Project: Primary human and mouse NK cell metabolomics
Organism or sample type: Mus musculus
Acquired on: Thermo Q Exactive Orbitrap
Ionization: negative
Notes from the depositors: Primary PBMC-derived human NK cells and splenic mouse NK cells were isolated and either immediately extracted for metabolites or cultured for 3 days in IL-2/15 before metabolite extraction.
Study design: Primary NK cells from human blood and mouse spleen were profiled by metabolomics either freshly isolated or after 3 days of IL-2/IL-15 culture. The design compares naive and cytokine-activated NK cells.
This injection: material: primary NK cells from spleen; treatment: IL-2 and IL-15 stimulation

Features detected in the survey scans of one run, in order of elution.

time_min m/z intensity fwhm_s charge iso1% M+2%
11.79 186.113 7.1e3 22 - - -
11.79 136.991 7.0e3 23 - - -
11.79 168.066 6.1e3 35 - - -
11.79 653.551 5.9e3 23 - - -
11.83 189.040 1.9e4 45 - - -
11.83 373.187 8.2e3 35 - - -
11.83 308.143 7.8e3 32 - - -
11.83 281.151 6.6e3 23 - - -
11.87 354.062 2.1e4 23 - - -
11.87 512.523 1.6e4 92 - - -
11.87 153.066 8.9e3 105 - - -
11.87 239.092 6.0e3 10 - - -
11.91 272.081 9.5e3 90 - - -
11.91 137.027 6.0e3 33 - - -
11.96 94.976 1.3e4 25 - - -
11.96 121.040 9.1e3 255 - - -
11.96 122.988 7.2e3 55 - - -
12.00 442.017 3.2e4 28 - - -
12.00 715.049 9.6e3 37 - - -
12.00 116.043 8.6e3 82 - - -
12.04 99.002 2.4e4 83 - - -
12.04 574.524 1.1e4 53 2 87 -
12.04 261.150 8.8e3 43 - - -
12.08 74.993 3.5e4 83 - - -
12.08 167.071 9.1e3 17 - - -
12.08 87.045 7.3e3 17 - - -
12.08 313.130 6.2e3 30 - - -
12.08 299.114 5.3e3 25 - - -
12.12 133.050 1.6e4 13 - - -
12.12 91.077 1.6e4 20 - - -
12.12 175.024 1.4e4 23 - - -
12.12 312.172 1.1e4 68 - - -
12.12 242.221 1.0e4 326 - - -
12.12 112.039 9.4e3 97 - - -
12.12 94.984 7.8e3 15 - - -
12.12 89.060 6.2e3 22 - - -
12.16 310.902 1.9e4 140 - - -
12.16 200.941 9.4e3 35 - - -
12.16 257.240 7.5e3 68 - - -
12.16 260.122 6.3e3 32 - - -
12.20 101.063 1.8e4 55 - - -
12.20 236.953 1.4e4 47 - - -
12.20 167.053 1.1e4 73 - - -
12.20 156.012 6.5e3 18 - - -
12.20 131.012 6.1e3 27 - - -
12.20 394.019 5.2e3 15 - - -
12.20 209.975 5.0e3 28 - - -
12.25 292.149 8.4e3 35 - - -
12.25 122.025 7.0e3 28 - - -
12.25 118.957 5.7e3 20 - - -
12.29 99.044 1.6e4 83 - - -
12.29 271.192 7.2e3 50 - - -
12.29 285.171 7.0e3 25 - - -
12.33 99.010 1.9e4 40 - - -
12.33 305.125 8.4e3 28 - - -
12.33 317.197 7.9e3 75 - - -
12.33 178.963 7.5e3 65 - - -
12.33 228.932 6.4e3 37 - - -
12.33 318.164 6.3e3 25 - - -
12.37 101.056 2.0e4 88 - - -
12.37 183.031 1.2e4 279 - - -
12.42 165.011 1.2e4 22 - - -
12.42 211.084 1.1e4 86 - - -
12.42 234.932 6.8e3 28 - - -
12.42 247.155 6.7e3 30 - - -
12.42 246.930 6.3e3 15 - - -
12.42 326.188 5.6e3 42 - - -
12.46 684.050 1.2e4 27 - - -
12.46 312.172 1.0e4 162 - - -
12.46 144.074 9.2e3 38 - - -
12.46 170.090 8.5e3 18 - - -
12.46 138.941 8.0e3 62 - - -
12.46 391.197 7.8e3 18 - - -
12.46 277.931 7.0e3 27 - - -
12.46 115.003 7.0e3 55 - - -
12.50 182.977 1.0e4 23 - - -
12.50 156.939 8.8e3 77 - - -
12.50 247.965 8.5e3 72 - - -
12.50 329.161 8.3e3 78 - - -
12.50 145.000 8.3e3 163 - - -
12.50 186.077 8.1e3 55 - - -
12.50 373.187 8.0e3 12 - - -
12.55 94.976 1.7e4 42 - - -
12.55 145.097 1.1e4 20 - - -
12.55 225.077 9.4e3 125 - - -
12.55 125.096 7.1e3 60 - - -
12.58 197.958 8.9e3 150 - - -
12.58 421.169 7.3e3 30 - - -
12.58 137.027 7.2e3 15 - - -
12.62 513.024 1.1e4 232 - - -
12.62 331.140 8.9e3 35 - - -
12.62 101.010 8.7e3 53 - - -
12.62 210.113 8.3e3 135 - - -
12.62 259.083 8.2e3 30 - - -
12.62 591.016 7.6e3 17 - - -
12.62 181.086 6.4e3 20 - - -
12.62 253.145 6.0e3 43 - - -
12.62 167.996 5.0e3 25 - - -
12.67 276.932 2.5e4 135 - - -
12.67 482.961 1.5e4 80 - - -
12.67 155.946 1.0e4 80 - - -
12.67 146.045 8.0e3 32 - - -
12.67 123.946 7.3e3 68 - - -
12.71 240.871 1.8e4 35 - - -
12.71 234.872 1.2e4 28 - - -
12.71 99.044 1.2e4 13 - - -
12.71 258.921 1.0e4 130 - - -
12.71 76.990 8.7e3 98 - - -
12.71 244.119 8.7e3 20 - - -
12.71 239.871 7.7e3 25 - - -
12.71 162.077 7.6e3 13 - - -
12.71 158.090 7.3e3 20 - - -
12.71 234.106 6.8e3 20 - - -
12.75 336.899 1.9e4 187 - - -
12.75 237.871 1.5e4 27 - - -
12.75 450.020 1.1e4 48 - - -
12.75 162.893 1.1e4 35 - - -
12.75 305.161 7.8e3 40 - - -
12.75 87.019 7.4e3 13 - - -
12.75 242.873 6.6e3 25 - - -
12.75 123.044 5.6e3 13 - - -
12.79 122.026 8.6e3 65 - - -
12.79 605.527 7.1e3 27 - - -
12.79 291.109 6.3e3 20 - - -
12.79 139.022 6.1e3 13 - - -
12.83 156.894 6.3e3 25 - - -
12.83 197.020 6.0e3 28 - - -
12.83 313.130 5.6e3 35 - - -
12.88 160.892 1.0e4 22 - - -
12.88 159.893 9.7e3 25 - - -
12.88 168.066 8.0e3 60 - - -
12.88 373.187 7.3e3 33 - - -
12.92 152.970 1.4e4 107 - - -
12.92 644.536 1.3e4 60 - - -
12.92 238.870 1.2e4 30 - - -
12.92 236.870 1.1e4 28 - - -
12.92 111.044 7.7e3 68 - - -
12.92 153.066 7.6e3 55 - - -
12.92 112.990 5.0e3 20 - - -
12.96 183.033 1.2e4 18 - - -
12.96 182.977 1.1e4 15 - - -
12.96 636.024 8.8e3 30 - - -
12.96 162.947 7.8e3 83 - - -
12.96 556.996 6.1e3 30 - - -
13.00 653.050 1.4e4 17 - - -
13.00 195.086 1.4e4 22 - - -
13.00 99.032 9.9e3 297 - - -
13.00 371.999 8.1e3 22 - - -
13.00 146.987 7.5e3 35 - - -
13.04 131.082 3.2e4 18 - - -
13.04 100.039 8.5e3 28 - - -
13.08 613.536 2.3e4 35 - - -
13.13 185.111 2.2e4 28 - - -
13.13 99.002 2.2e4 73 - - -
13.13 138.987 1.3e4 155 - - -
13.13 146.053 1.2e4 58 - - -
13.13 269.103 1.2e4 132 - - -
13.13 224.093 9.2e3 25 - - -
13.13 289.166 6.3e3 25 - - -
13.13 149.024 5.9e3 35 - - -
13.16 269.213 2.0e4 43 - - -
13.16 99.044 1.8e4 25 - - -
13.16 123.988 1.3e4 35 - - -
13.16 492.871 1.1e4 58 - - -
13.16 211.145 1.0e4 15 - - -
13.16 128.071 9.1e3 55 - - -
13.16 172.097 8.9e3 30 - - -
13.16 179.071 8.8e3 194 - - -
13.16 156.012 8.4e3 78 - - -
13.16 183.139 8.1e3 30 - - -
13.16 146.045 7.6e3 13 - - -
13.16 292.892 7.5e3 55 - - -
13.16 344.150 7.3e3 20 - - -
13.16 237.950 6.8e3 18 - - -
13.16 129.030 6.5e3 35 - - -
13.21 98.966 3.5e4 75 - - -
13.21 313.931 3.2e4 162 - - -
13.21 163.039 1.1e4 272 - - -
13.21 184.097 1.1e4 90 - - -
13.21 102.019 8.9e3 53 - - -
13.21 312.973 7.7e3 17 - - -
13.21 168.058 7.6e3 50 - - -
13.21 123.044 6.5e3 45 - - -
13.25 88.003 2.9e4 20 - - -
13.25 101.056 1.6e4 68 - - -
13.25 243.160 1.1e4 93 - - -
13.25 297.244 9.3e3 222 - - -
13.25 241.181 8.5e3 73 - - -
13.29 333.192 1.2e4 342 - - -
13.29 239.060 1.0e4 92 - - -
13.29 329.160 9.0e3 157 - - -
13.29 208.098 9.0e3 73 - - -
13.29 283.155 8.9e3 100 - - -
13.29 357.192 8.8e3 158 - - -
13.29 92.042 6.2e3 28 - - -
13.33 233.924 1.0e4 145 - - -
13.33 112.039 1.0e4 77 - - -
13.33 317.197 9.5e3 202 - - -
13.33 210.914 9.1e3 195 - - -
13.33 89.060 6.5e3 18 - - -
13.38 462.983 1.6e4 35 - - -
13.38 331.140 1.0e4 23 - - -
13.38 206.075 1.0e4 83 - - -
13.38 255.197 9.4e3 118 - - -
13.38 174.962 7.4e3 45 - - -
13.38 168.030 6.6e3 60 - - -
13.38 212.938 6.6e3 27 - - -
13.38 271.155 6.5e3 20 - - -
13.38 196.097 6.4e3 15 - - -
13.42 298.914 1.3e4 93 - - -
13.42 292.149 1.0e4 58 - - -
13.42 287.150 9.9e3 115 - - -
13.42 197.020 9.1e3 15 - - -
13.42 236.105 8.4e3 100 - - -
13.42 158.090 7.2e3 28 - - -
13.46 272.884 2.1e4 65 - - -
13.46 187.134 1.1e4 200 - - -
13.46 109.040 1.1e4 112 - - -
13.46 183.033 9.8e3 28 - - -
13.46 264.161 9.3e3 145 - - -
13.46 192.059 9.2e3 75 - - -
13.46 224.083 8.4e3 32 - - -
13.50 99.044 1.5e4 60 - - -
13.50 323.135 1.0e4 140 - - -
13.50 287.114 1.0e4 133 - - -
13.50 684.050 1.0e4 20 - - -
13.50 210.972 8.1e3 30 - - -
13.50 123.946 7.9e3 40 - - -
13.50 156.939 6.9e3 32 - - -
13.50 211.108 6.4e3 28 - - -
13.50 211.145 5.5e3 32 - - -
13.55 345.155 9.1e3 30 - - -
13.55 100.039 8.9e3 30 - - -
13.55 247.155 7.3e3 18 - - -
13.55 407.902 7.0e3 30 - - -
13.55 312.993 6.9e3 30 - - -
13.58 94.983 1.4e4 25 - - -
13.58 378.045 1.1e4 78 - - -
13.58 210.113 1.1e4 62 - - -
13.58 222.915 1.0e4 35 - - -
13.58 101.010 8.4e3 47 - - -
13.58 301.130 8.3e3 97 - - -
13.63 155.946 1.2e4 95 - - -
13.63 111.044 9.9e3 32 - - -
13.63 305.124 7.7e3 82 - - -
13.63 317.124 7.6e3 13 - - -
13.63 115.003 6.4e3 25 - - -
13.63 289.166 6.2e3 15 - - -
13.63 136.990 6.0e3 25 - - -
13.67 100.003 1.3e4 55 - - -
13.67 221.067 1.2e4 197 - - -
13.67 165.026 9.9e3 22 - - -
13.67 146.053 9.7e3 32 - - -
13.67 247.965 8.6e3 67 - - -
13.67 207.051 7.9e3 110 - - -
13.67 167.071 6.4e3 45 - - -
13.67 379.197 4.9e3 17 - - -
13.71 74.024 1.1e4 212 - - -
13.71 371.066 9.0e3 20 - - -
13.71 305.161 8.9e3 58 - - -
13.71 122.967 8.9e3 65 - - -
13.71 275.936 8.4e3 108 - - -
13.71 255.087 8.1e3 20 - - -
13.71 314.887 8.1e3 40 - - -
13.71 246.982 6.7e3 30 - - -
13.71 246.930 6.4e3 47 - - -
13.75 195.905 1.8e4 118 - - -
13.75 186.077 9.3e3 42 - - -
13.75 160.076 9.3e3 144 - - -
13.75 144.074 8.4e3 60 - - -
13.75 261.150 7.6e3 20 - - -
13.75 178.934 7.5e3 25 - - -
13.79 644.536 9.3e3 17 - - -
13.79 163.024 7.8e3 92 - - -
13.83 182.898 9.8e3 27 - - -
13.83 194.082 7.4e3 10 - - -
13.83 488.877 7.1e3 17 - - -
13.83 114.935 6.1e3 17 - - -
13.83 99.019 5.6e3 20 - - -
13.88 391.198 9.3e3 70 - - -
13.88 290.894 7.7e3 55 - - -
13.88 98.979 6.5e3 27 - - -
13.92 382.207 1.0e4 112 - - -
13.92 257.240 9.2e3 217 - - -
13.92 313.165 9.2e3 50 - - -
13.96 182.956 3.3e4 40 - - -
13.96 245.968 1.8e4 57 - - -
13.96 164.954 1.1e4 100 - - -
13.96 318.164 7.6e3 72 - - -
13.96 292.148 6.4e3 27 - - -
14.00 450.022 1.3e4 72 - - -
14.00 253.145 9.6e3 57 - - -
14.00 492.871 8.8e3 52 - - -
14.04 182.957 2.6e4 25 - - -
14.04 110.071 1.4e4 47 - - -
14.04 122.025 9.0e3 45 - - -
14.04 122.988 7.9e3 27 - - -
14.04 74.990 7.9e3 20 - - -
14.04 239.093 7.7e3 112 - - -
14.04 182.950 6.6e3 20 - - -
14.04 244.127 6.6e3 55 - - -
14.04 675.537 6.4e3 20 - - -
14.04 158.090 5.9e3 22 - - -
14.08 101.065 8.6e3 30 - - -
14.08 319.140 7.5e3 25 - - -
14.08 198.950 6.2e3 17 - - -
14.13 182.971 3.4e4 139 - - -
14.13 167.053 1.1e4 164 - - -
14.13 174.962 7.9e3 67 - - -
14.13 289.166 6.3e3 12 - - -
14.13 220.887 6.3e3 27 - - -
14.13 244.906 6.0e3 35 - - -
14.17 138.941 7.3e3 73 - - -
14.21 168.058 1.1e4 83 - - -
14.21 328.156 9.3e3 85 - - -
14.21 287.151 8.4e3 20 - - -
14.21 156.939 7.4e3 10 - - -
14.21 92.025 6.6e3 30 - - -
14.21 247.155 6.5e3 45 - - -
14.21 146.053 6.5e3 33 - - -
14.21 298.157 5.9e3 20 - - -
14.25 261.098 1.2e4 95 - - -
14.25 331.140 7.8e3 65 - - -
14.25 224.093 7.5e3 60 - - -
14.29 192.059 1.1e4 73 - - -
14.29 211.084 9.2e3 127 - - -
14.29 181.087 9.2e3 20 - - -
14.29 205.054 6.2e3 15 - - -
14.29 715.049 5.9e3 25 - - -
14.33 87.019 5.7e3 25 - - -
14.37 99.009 1.9e4 63 - - -
14.37 236.105 8.2e3 159 - - -
14.37 271.192 8.2e3 50 - - -
14.37 247.082 8.0e3 72 - - -
14.37 363.166 7.6e3 27 - - -
14.37 244.119 7.2e3 131 - - -
14.37 178.933 5.9e3 30 - - -
14.37 97.028 5.1e3 40 - - -
14.41 182.975 1.7e4 57 - - -
14.41 332.897 1.5e4 35 - - -
14.41 521.983 1.2e4 65 - - -
14.41 183.032 1.0e4 22 - - -
14.41 297.244 7.0e3 28 - - -
14.41 75.994 5.5e3 35 - - -
14.46 182.972 3.5e4 379 - - -
14.46 122.997 8.1e3 25 - - -
14.46 246.930 6.7e3 15 - - -
14.50 74.993 3.5e4 122 - - -
14.50 644.536 1.3e4 20 - - -
14.50 255.197 9.4e3 146 - - -
14.50 203.056 9.1e3 62 - - -
14.50 122.988 8.3e3 17 - - -
14.50 178.963 7.9e3 89 - - -
14.50 183.138 7.1e3 25 - - -
14.50 208.098 5.7e3 27 - - -
14.50 83.993 5.1e3 28 - - -
14.54 143.034 3.3e4 22 - - -
14.54 373.187 1.0e4 110 - - -
14.54 168.948 7.7e3 30 - - -
14.54 162.947 7.6e3 47 - - -
14.54 312.993 7.4e3 57 - - -
14.54 292.149 6.7e3 23 - - -
14.54 137.027 6.2e3 107 - - -
14.54 146.045 5.8e3 25 - - -
14.54 253.145 5.4e3 42 - - -
14.58 314.886 1.0e4 129 - - -
14.58 237.950 9.2e3 77 - - -
14.58 315.181 7.8e3 75 - - -
14.58 241.181 7.5e3 55 - - -
14.58 394.020 6.6e3 22 - - -
14.58 159.029 5.3e3 15 - - -
14.58 158.090 4.8e3 22 - - -
14.63 636.023 1.1e4 261 - - -
14.63 254.919 1.0e4 62 - - -
14.63 117.928 7.6e3 45 - - -
14.63 257.176 6.4e3 55 - - -
14.63 150.937 4.7e3 20 - - -
14.67 182.955 3.4e4 28 - - -
14.67 605.022 2.8e4 35 - - -
14.67 153.066 1.1e4 40 - - -
14.67 249.150 1.1e4 199 - - -
14.67 100.003 9.7e3 27 - - -
14.67 123.946 8.2e3 72 - - -
14.67 305.124 7.8e3 33 - - -
14.67 122.025 7.7e3 22 - - -
14.67 102.019 5.7e3 37 - - -
14.67 168.030 5.5e3 27 - - -
14.67 298.157 5.2e3 15 - - -
14.71 186.077 7.7e3 75 - - -
14.71 234.933 7.4e3 12 - - -
14.75 101.010 8.9e3 17 - - -
14.75 100.039 8.5e3 139 - - -
14.75 99.010 8.2e3 15 - - -
14.75 345.155 6.7e3 22 - - -
14.79 644.538 1.1e4 30 - - -
14.79 543.524 9.0e3 30 - - -
14.79 234.158 8.6e3 80 - - -
14.79 76.990 8.5e3 77 - - -
14.79 225.077 8.4e3 37 - - -
14.79 87.019 7.8e3 10 - - -
